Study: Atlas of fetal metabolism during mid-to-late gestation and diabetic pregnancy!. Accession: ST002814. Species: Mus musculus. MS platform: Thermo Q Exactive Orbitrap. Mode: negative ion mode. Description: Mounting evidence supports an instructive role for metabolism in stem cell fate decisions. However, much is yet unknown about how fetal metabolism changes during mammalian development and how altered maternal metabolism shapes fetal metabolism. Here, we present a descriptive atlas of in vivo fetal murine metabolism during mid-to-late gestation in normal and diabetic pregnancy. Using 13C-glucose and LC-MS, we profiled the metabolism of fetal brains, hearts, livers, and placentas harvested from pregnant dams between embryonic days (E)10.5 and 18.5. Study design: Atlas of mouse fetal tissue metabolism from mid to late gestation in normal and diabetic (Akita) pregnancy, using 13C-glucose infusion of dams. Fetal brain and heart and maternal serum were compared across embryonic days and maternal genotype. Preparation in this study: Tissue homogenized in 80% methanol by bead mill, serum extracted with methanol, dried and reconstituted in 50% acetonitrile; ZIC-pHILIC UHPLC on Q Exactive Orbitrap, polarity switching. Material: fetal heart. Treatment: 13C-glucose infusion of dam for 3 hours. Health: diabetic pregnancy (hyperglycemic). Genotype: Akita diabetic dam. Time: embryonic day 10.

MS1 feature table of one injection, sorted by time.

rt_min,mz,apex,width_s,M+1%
9.81,603.9621,3.3e4,27,-
9.81,250.0092,2.2e4,57,-
9.81,255.9114,1.9e4,21,-
9.81,195.0183,1.8e4,23,-
9.87,274.1397,2.0e5,20,-
9.87,136.0135,1.2e5,20,-
9.87,209.0187,9.9e4,27,-
9.87,302.1455,6.1e4,20,-
9.87,208.0235,5.8e4,20,-
9.87,349.0524,5.4e4,27,-
9.87,372.1159,5.2e4,20,-
9.87,212.0185,4.7e4,27,-
9.87,165.0288,4.6e4,24,-
9.87,306.9957,4.1e4,20,-
9.87,282.9612,4.0e4,21,-
9.87,311.0607,3.4e4,21,-
9.87,330.8779,3.3e4,58,-
9.87,177.9798,3.1e4,21,-
9.87,137.0339,2.0e4,204,-
9.87,188.0184,1.8e4,17,-
9.87,164.0336,1.7e4,24,-
9.87,269.2110,1.6e4,207,-
9.87,121.0324,1.3e4,27,-
9.87,450.8259,1.3e4,14,-
9.92,254.9120,3.2e5,44,-
9.92,184.9839,1.4e5,21,-
9.92,118.9969,1.4e5,24,-
9.92,532.8392,1.0e5,51,-
9.92,187.9940,7.6e4,21,-
9.92,224.0185,5.4e4,24,-
9.92,149.0073,4.7e4,27,-
9.92,179.0083,4.5e4,37,-
9.92,454.8362,4.4e4,47,-
9.92,356.8600,3.5e4,44,-
9.92,206.0193,2.8e4,41,-
9.92,139.0054,2.6e4,58,-
9.92,447.0290,2.2e4,20,-
9.92,170.0076,2.1e4,21,-
9.92,216.9145,1.9e4,34,-
9.92,335.0996,1.8e4,27,-
